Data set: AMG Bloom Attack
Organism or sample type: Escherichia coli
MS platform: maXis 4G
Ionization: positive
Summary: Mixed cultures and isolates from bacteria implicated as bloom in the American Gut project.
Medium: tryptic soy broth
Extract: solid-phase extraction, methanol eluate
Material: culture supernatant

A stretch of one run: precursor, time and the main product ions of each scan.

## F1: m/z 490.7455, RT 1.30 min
<m_z>84.043 84.081 86.096 110.070 116.069 120.079 129.102 136.074 147.075 176.119 217.133 229.155 244.129 245.129 261.125 341.181 342.186 360.687 361.189 361.690 488.251</m_z>
<I>2 3 2 8 12 7 9 2 3 2 7 5 9 7 7 8 2 100 35 9 8</I>

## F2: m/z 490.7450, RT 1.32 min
<m_z>84.079 86.094 110.070 116.070 120.080 129.101 147.076 176.117 217.133 244.129 245.129 261.124 341.182 342.183 360.687 361.189 361.690 488.252</m_z>
<I>2 2 8 12 6 9 2 2 5 10 9 4 6 2 100 37 8 8</I>

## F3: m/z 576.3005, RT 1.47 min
<m_z>84.044 101.070 110.070 120.080 155.092 166.061 207.123 217.118 226.118 235.119 245.128 249.098 259.134 266.124 267.127 314.171 315.172 331.163 363.177 405.722 419.718 420.220 428.214 468.246 468.746 500.234 573.312 576.298</m_z>
<I>4 5 24 7 16 5 6 33 4 16 9 9 4 27 3 100 14 9 13 7 28 13 9 13 9 6 7 60</I>

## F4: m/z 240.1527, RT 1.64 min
<m_z>81.049 86.095 87.099 93.042 110.070 111.055 111.070 116.077 120.079 123.046 138.070 154.082 166.061 178.131 179.132 207.150 217.149 223.114 223.158 224.162 225.125 228.180 229.154 234.120 235.118 236.124 238.135 240.150</m_z>
<I>7 100 6 4 44 4 6 4 5 4 4 4 23 9 4 3 7 4 17 5 6 12 18 11 10 4 4 5</I>

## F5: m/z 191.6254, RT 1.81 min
<m_z>81.038 86.095 93.044 95.059 110.070 111.073 120.066 126.075 130.068 136.043 138.069 147.099 148.076 156.071 156.090 164.062 170.074 174.067 178.128 179.085 182.098</m_z>
<I>6 46 27 8 100 12 8 7 7 8 10 8 4 5 6 6 11 4 16 5 7</I>

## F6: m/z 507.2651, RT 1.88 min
<m_z>84.079 110.070 120.081 129.102 130.086 141.101 147.112 169.097 185.093 207.110 227.113 233.093 244.130 244.165 245.152 256.128 266.160 375.204 377.190 385.186 419.204 420.227 437.207 438.739 488.282 498.255 504.261 507.266</m_z>
<I>13 50 7 13 3 3 6 4 4 4 8 3 3 29 4 3 11 3 5 3 4 3 6 4 3 3 4 100</I>

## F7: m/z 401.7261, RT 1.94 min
<m_z>84.043 84.079 110.069 129.102 130.050 136.075 147.076 155.118 181.133 182.129 183.112 183.149 197.128 200.139 227.103 233.127 244.129 245.133 247.142 261.123 281.195 282.182 299.207 300.211 338.847 339.181 396.262 399.273</m_z>
<I>8 37 6 26 12 24 31 5 9 4 4 8 4 6 13 7 100 8 5 10 7 5 25 5 19 6 9 7</I>

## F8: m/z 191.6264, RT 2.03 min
<m_z>83.059 84.064 84.080 86.095 87.099 93.041 96.077 110.070 111.073 116.069 126.079 130.065 136.099 138.046 138.063 143.073 146.099 156.074 161.112 164.074 166.064 166.080 171.089 178.136 179.037 179.127 185.998</m_z>
<I>18 3 4 77 8 5 3 100 3 2 7 3 5 2 6 2 4 12 4 2 11 6 3 4 3 2 2</I>

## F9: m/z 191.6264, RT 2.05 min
<m_z>83.058 84.084 86.095 93.041 94.048 110.070 111.072 118.074 121.035 127.933 132.107 133.105 138.067 146.089 147.094 148.112 150.107 155.092 156.073 160.095 165.079 165.125 166.064 167.072 170.094 177.100 177.140 178.133</m_z>
<I>15 8 100 20 3 95 9 5 3 5 14 4 15 5 3 3 5 2 9 2 4 2 8 4 4 3 3 3</I>

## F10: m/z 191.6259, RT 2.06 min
<m_z>86.095 93.044 95.059 109.070 110.071 111.071 117.056 122.057 123.088 126.080 127.088 132.071 136.087 138.070 149.108 156.074 157.083 166.059 176.110 177.056 178.133 183.094</m_z>
<I>80 13 8 5 100 8 3 3 3 4 3 3 3 5 3 9 3 8 3 4 7 4</I>

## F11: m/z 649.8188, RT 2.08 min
<m_z>101.070 110.070 155.094 166.059 176.082 181.097 193.108 204.077 207.123 217.119 221.103 235.118 266.125 278.140 285.102 310.142 314.170 315.174 349.162 363.178 388.170 413.160 493.238 493.738 541.765 542.265 647.270 649.819</m_z>
<I>8 11 6 6 6 7 9 6 9 47 24 19 12 6 19 8 100 19 11 7 7 17 19 10 13 6 6 92</I>

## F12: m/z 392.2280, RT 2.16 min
<m_z>86.098 110.073 116.073 120.083 129.104 133.064 136.078 143.121 156.079 164.074 182.085 183.154 184.157 211.149 212.153 249.166 277.162 295.173 296.177 305.163 376.207 392.229</m_z>
<I>18 6 4 3 2 2 8 2 2 6 3 100 9 63 7 7 3 16 3 3 3 35</I>

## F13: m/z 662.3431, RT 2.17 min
<m_z>110.074 130.053 147.079 148.088 166.064 176.086 204.082 217.126 221.108 222.113 223.089 227.108 244.135 245.139 249.104 250.108 278.132 288.117 306.127 307.129 314.178 391.220 392.221 419.215 420.216 659.330 660.363 662.342</m_z>
<I>6 7 16 2 3 19 3 2 52 5 8 4 64 7 59 8 6 2 44 7 3 10 3 22 5 2 2 100</I>

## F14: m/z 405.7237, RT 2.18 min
<m_z>84.046 84.082 86.098 91.056 101.073 110.074 119.052 120.084 129.105 130.053 136.079 137.083 147.048 147.080 180.083 181.102 227.109 233.171 239.156 240.140 244.136 245.139 261.163 292.138 388.698 391.208 397.212 405.725</m_z>
<I>5 7 9 8 3 3 8 9 13 5 100 8 12 12 6 14 4 8 4 3 41 5 3 7 5 8 4 8</I>

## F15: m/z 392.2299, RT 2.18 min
<m_z>84.045 84.082 86.098 110.073 116.073 120.083 129.105 136.080 137.081 156.081 164.074 181.100 182.085 183.154 184.158 211.150 212.153 244.172 249.167 277.166 279.154 295.174 296.178 376.206 392.229</m_z>
<I>2 6 24 13 16 6 5 20 2 2 9 2 4 100 7 59 5 5 17 6 7 17 3 2 32</I>

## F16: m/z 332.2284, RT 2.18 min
<m_z>84.046 86.098 87.102 110.074 118.089 120.084 129.106 130.053 142.126 147.081 170.064 173.135 176.087 185.170 186.175 187.149 201.129 213.166 215.145 216.149 219.140 220.145 221.109 231.178 249.106 306.129 314.216 332.230</m_z>
<I>10 100 9 12 9 6 6 8 8 8 5 6 10 51 9 49 6 22 45 10 78 5 26 13 26 25 5 7</I>

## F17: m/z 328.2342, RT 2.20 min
<m_z>84.082 86.099 104.055 110.074 116.074 129.106 130.072 147.117 169.139 175.095 183.156 185.171 197.136 203.091 211.152 213.167 229.162 230.166 231.175 244.174 328.234</m_z>
<I>4 20 9 3 2 5 2 4 12 5 6 16 15 5 4 8 100 13 4 7 27</I>

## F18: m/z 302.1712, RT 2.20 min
<m_z>84.046 84.082 86.098 98.062 101.074 102.056 110.074 115.090 116.074 120.085 129.104 130.053 136.079 137.080 147.081 169.140 183.118 197.135 198.136 215.136 227.109 228.113 233.137 234.141 244.137 245.140 261.131 278.160</m_z>
<I>69 12 31 20 12 7 11 8 10 10 7 74 88 10 27 46 7 100 11 25 40 7 39 7 77 16 27 6</I>

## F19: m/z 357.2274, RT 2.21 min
<m_z>84.047 84.083 86.099 101.074 101.110 102.058 115.090 129.107 130.054 130.110 148.066 181.141 183.155 197.136 198.131 200.183 210.168 213.155 214.163 226.128 227.132 227.153 228.179 261.155 322.188 325.236 339.216 342.263</m_z>
<I>65 51 100 10 5 25 31 90 27 5 73 8 14 8 14 5 10 18 4 71 8 14 15 18 8 8 30 13</I>

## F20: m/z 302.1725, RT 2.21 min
<m_z>84.047 84.083 86.099 98.063 101.074 102.058 110.074 115.089 116.074 120.084 129.106 130.054 131.057 136.080 137.080 147.081 166.099 169.140 197.136 198.137 215.138 227.112 228.115 233.137 234.141 244.138 245.138 261.133</m_z>
<I>66 14 16 7 12 8 10 7 17 5 8 71 7 79 9 26 5 35 100 14 26 37 7 44 5 84 12 35</I>

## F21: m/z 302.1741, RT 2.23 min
<m_z>84.047 84.083 86.099 101.074 102.059 110.075 112.079 115.089 116.075 120.084 129.108 130.054 130.091 136.081 143.124 147.084 169.141 171.119 197.136 198.140 215.138 227.112 233.138 234.144 244.140 245.144 261.135 262.137</m_z>
<I>70 22 41 9 14 15 6 12 21 10 20 67 7 100 13 22 34 8 93 9 16 37 38 7 71 10 35 10</I>

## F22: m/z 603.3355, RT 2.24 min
<m_z>84.083 98.061 110.076 126.059 130.055 136.080 147.081 169.139 170.142 197.135 198.141 217.125 227.111 233.136 234.140 244.138 245.141 261.133 314.183 360.205 407.205 408.212 457.261 504.265 505.263 603.335</m_z>
<I>1 1 2 1 5 10 19 11 1 9 1 2 4 7 2 62 7 3 2 4 9 2 2 5 2 100</I>

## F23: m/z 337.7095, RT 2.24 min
<m_z>84.083 86.099 91.056 101.110 110.073 116.074 117.077 119.052 120.084 129.106 136.080 137.084 155.123 172.150 181.139 182.136 183.119 183.156 200.148 233.138 244.175 247.153 261.132 279.143 281.209 282.194 299.219 300.220</m_z>
<I>49 8 4 4 5 100 6 3 9 27 47 3 6 3 10 4 4 5 4 7 3 3 5 3 6 4 29 5</I>

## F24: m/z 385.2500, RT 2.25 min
<m_z>86.097 110.072 116.071 127.088 128.090 129.103 155.083 156.085 169.136 171.115 183.151 211.146 215.142 216.144 231.173 240.174 241.175 266.129 268.169 269.171 272.164 273.168 315.157 328.228 339.244 363.183 367.241 385.251</m_z>
<I>28 8 4 77 4 3 100 5 3 3 5 4 98 9 6 33 4 3 44 4 37 4 4 6 5 4 3 25</I>

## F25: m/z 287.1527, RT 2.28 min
<m_z>84.077 86.093 98.057 110.067 112.083 113.068 115.082 116.066 117.069 120.077 127.082 140.074 142.093 152.073 154.092 155.077 156.089 157.103 169.104 186.130 197.098 214.124 215.126 217.127</m_z>
<I>2 3 3 3 18 6 2 100 6 19 13 2 38 2 2 7 5 6 18 22 5 66 7 4</I>

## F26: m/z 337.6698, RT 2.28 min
<m_z>84.040 115.082 130.046 136.071 143.113 144.116 147.071 171.107 227.096 233.122 234.125 244.122 245.125 261.115 268.158</m_z>
<I>6 3 16 11 72 4 18 17 12 19 3 100 10 14 5</I>

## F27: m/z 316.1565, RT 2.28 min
<m_z>84.041 84.077 86.093 101.066 102.051 104.049 112.082 115.081 120.076 129.098 130.045 139.082 147.073 180.101 183.117 188.088 200.145 202.086 213.082 222.120 227.100 229.148 240.128 244.121 258.147 272.126 273.130 309.184</m_z>
<I>68 36 29 16 22 19 15 15 69 71 60 11 16 10 15 20 17 10 19 12 17 35 39 12 9 100 12 9</I>

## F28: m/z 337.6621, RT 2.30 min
<m_z>84.039 115.080 130.043 136.068 143.110 144.113 147.068 171.105 227.090 233.116 234.119 244.117 245.120 261.110 262.114 268.152</m_z>
<I>9 3 19 14 76 6 22 19 12 19 2 100 11 13 2 5</I>

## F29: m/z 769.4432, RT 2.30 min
<m_z>127.079 155.073 169.125 215.128 216.131 272.147 273.151 385.225 386.228 387.231</m_z>
<I>7 11 3 71 8 22 3 100 21 2</I>

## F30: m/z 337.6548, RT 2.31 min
<m_z>84.037 115.077 130.040 136.065 143.107 144.110 147.065 171.100 227.086 233.111 234.113 244.111 245.115 261.105 268.145</m_z>
<I>7 2 15 10 70 5 22 18 12 20 2 100 9 12 3</I>

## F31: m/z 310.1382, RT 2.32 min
<m_z>84.072 104.042 105.044 106.038 120.069 129.089 130.073 147.099 199.098 217.113 218.116 226.134 244.143 245.125 286.139 310.138</m_z>
<I>12 81 4 4 11 9 8 14 3 14 2 9 100 14 8 4</I>

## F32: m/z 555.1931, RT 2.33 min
<m_z>86.087 120.069 130.037 136.062 147.062 183.132 211.124 227.082 244.106 245.090 246.093 283.118 310.184 311.110 343.165 408.139 553.282</m_z>
<I>3 17 3 18 7 6 6 2 39 100 12 10 2 3 2 2 27</I>

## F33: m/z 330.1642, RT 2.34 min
<m_z>84.069 86.085 100.100 104.040 116.056 118.071 128.092 129.089 130.052 139.106 147.095 157.115 167.098 171.092 173.109 175.071 185.107 185.143 195.090 203.061 211.119 213.098 213.134 214.101 217.094 244.137 284.164 330.164</m_z>
<I>7 43 5 18 4 9 100 11 4 4 6 9 7 4 7 8 17 18 17 7 6 39 11 5 28 12 7 23</I>

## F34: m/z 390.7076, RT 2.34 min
<m_z>84.033 84.070 86.085 101.096 110.058 115.072 129.086 130.034 138.111 147.059 169.114 181.112 183.128 197.106 197.141 200.152 211.119 227.076 228.145 244.101 245.105 295.134 310.175 313.223 323.208 341.180 341.216 342.217</m_z>
<I>3 40 10 4 3 3 15 11 3 27 4 7 22 4 6 3 14 10 3 100 11 3 5 3 4 8 13 3</I>

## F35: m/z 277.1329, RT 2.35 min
<m_z>84.032 84.069 86.084 98.046 101.056 102.041 107.034 110.055 115.070 118.068 129.083 130.031 136.056 137.050 147.056 169.110 170.112 183.124 184.127 190.112 197.102 198.103 211.115 212.119 227.071 228.074 244.096 245.100</m_z>
<I>45 15 76 9 6 4 10 4 15 4 5 56 12 5 24 18 4 44 5 9 19 4 100 15 24 4 81 9</I>

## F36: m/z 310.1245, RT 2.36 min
<m_z>84.032 84.068 86.084 104.038 106.033 110.056 116.052 120.063 129.081 130.032 130.067 147.058 147.091 151.065 155.098 156.056 199.091 201.096 206.071 217.103 226.126 238.096 244.132 245.097 245.133 251.086 279.077 286.127</m_z>
<I>10 30 13 72 7 6 17 33 13 7 13 6 18 7 6 6 6 7 7 13 9 8 100 17 17 5 11 8</I>

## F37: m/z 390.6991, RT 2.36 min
<m_z>84.031 84.068 86.083 101.093 120.063 129.084 130.031 136.058 138.108 147.055 169.110 181.107 183.123 197.101 197.136 200.149 211.115 219.130 227.071 228.139 244.096 245.098 247.122 275.113 310.169 323.200 341.175 341.208</m_z>
<I>5 40 8 4 4 15 9 3 3 23 5 5 13 6 7 3 7 5 8 3 100 11 4 4 4 5 5 13</I>

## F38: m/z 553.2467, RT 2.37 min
<m_z>86.082 120.060 130.028 136.054 147.052 169.106 183.120 211.111 227.066 244.090 245.076 246.078 283.099 310.163 343.143 440.179 553.247</m_z>
<I>6 5 7 6 17 5 13 12 4 100 31 4 2 6 6 3 78</I>

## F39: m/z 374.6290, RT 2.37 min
<m_z>84.030 84.066 102.038 104.035 120.061 122.040 129.081 130.065 139.063 140.048 147.089 167.055 168.058 185.063 195.046 215.051 217.099 218.102 226.120 233.059 234.061 243.041 244.127 245.110 245.125 259.034 261.050 340.080</m_z>
<I>12 10 8 10 10 5 8 10 3 4 18 71 6 30 6 10 18 3 8 35 3 4 100 11 11 3 4 3</I>

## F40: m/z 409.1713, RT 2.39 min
<m_z>83.044 86.080 98.077 110.051 112.091 116.049 120.057 129.079 139.098 140.100 141.113 153.074 167.088 169.103 181.065 195.078 196.082 197.093 198.096 199.145 215.101 216.103 294.128 298.123 299.124 312.136 365.191</m_z>
<I>7 9 4 2 6 2 3 2 31 3 4 27 20 19 7 54 4 28 3 2 100 7 6 52 6 2 5</I>

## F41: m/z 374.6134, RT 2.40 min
<m_z>84.026 84.063 86.078 102.034 104.031 116.046 120.056 122.035 129.075 130.059 134.043 140.042 147.083 167.048 168.051 185.054 186.057 215.041 217.090 218.093 226.110 233.049 234.052 243.033 244.117 245.100 261.037 340.068</m_z>
<I>9 9 4 9 10 11 11 5 7 8 2 4 15 63 7 32 3 12 15 2 8 42 4 6 100 12 4 3</I>

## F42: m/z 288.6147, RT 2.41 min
<m_z>83.041 86.076 95.038 110.046 111.048 116.044 117.047 138.035 161.073 178.094 179.096 183.109 206.083 223.105 224.107 251.094 252.096</m_z>
<I>4 24 3 100 5 74 5 4 5 25 2 2 3 39 5 43 7</I>

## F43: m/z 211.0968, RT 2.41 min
<m_z>86.076 98.037 114.065 127.058 138.097 153.030 154.039 155.043 155.119 183.108 184.109 194.072 211.097</m_z>
<I>11 4 2 1 5 2 10 1 3 10 1 1 100</I>

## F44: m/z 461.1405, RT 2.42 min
<m_z>101.048 110.046 157.061 205.054 223.105 229.104 230.106 233.043 251.095</m_z>
<I>2 6 10 14 4 100 11 4 7</I>

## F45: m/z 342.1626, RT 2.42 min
<m_z>86.076 116.043 142.091 183.108 199.136 211.097 212.099 227.125 229.103 230.106 342.161</m_z>
<I>18 5 2 14 2 15 2 2 100 14 26</I>

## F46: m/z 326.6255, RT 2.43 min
<m_z>84.023 86.074 87.078 101.045 115.058 130.017 147.040 169.092 183.105 185.119 186.123 191.099 197.080 198.079 211.092 213.108 214.110 227.047 244.070 245.072 310.137 311.140</m_z>
<I>7 36 2 2 4 15 23 23 2 44 4 4 15 3 3 21 2 16 100 11 15 3</I>

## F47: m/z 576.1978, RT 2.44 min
<m_z>86.073 95.034 110.041 111.044 116.039 138.029 178.086 179.089 183.100 184.103 206.074 211.088 212.091 223.096 224.099 229.094 251.083 252.086 326.121 327.124 433.177 439.174 461.164 462.167 576.198</m_z>
<I>5 2 47 3 14 5 40 4 33 3 4 36 5 51 6 6 67 9 71 11 2 6 25 5 100</I>

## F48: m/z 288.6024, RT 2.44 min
<m_z>83.038 86.073 93.019 95.034 110.041 111.044 116.039 117.042 138.028 161.066 178.086 179.088 183.100 206.076 223.096 224.099 251.083 252.085</m_z>
<I>4 26 2 4 100 6 87 5 5 5 25 2 3 3 39 5 51 7</I>

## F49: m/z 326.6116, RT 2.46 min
<m_z>84.019 86.071 87.073 115.053 116.037 128.070 130.012 147.034 169.084 170.087 183.095 185.112 186.115 191.093 195.057 197.071 198.072 211.083 213.062 213.099 214.101 217.056 227.037 229.091 244.059 245.062 310.123 311.126</m_z>
<I>6 41 3 3 4 17 16 25 24 2 3 42 3 5 3 19 3 4 5 19 3 4 18 3 100 12 17 3</I>

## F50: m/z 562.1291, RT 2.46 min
<m_z>104.022 130.048 141.025 157.052 175.057 185.038 203.044 229.089 230.091 316.041 334.047 360.091 361.095 562.128</m_z>
<I>12 10 3 3 8 11 7 100 12 9 2 14 3 4</I>

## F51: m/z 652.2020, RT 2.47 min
<m_z>86.069 120.043 130.010 147.030 169.081 183.093 185.107 197.068 200.077 211.080 213.094 217.068 227.033 229.084 230.042 244.054 245.041 310.117 311.119 381.169 409.156 410.158 427.124 428.127 440.114 441.110 489.085 652.201</m_z>
<I>5 2 5 16 17 6 14 11 3 6 12 3 4 7 4 100 20 12 2 5 22 5 17 4 39 13 2 22</I>
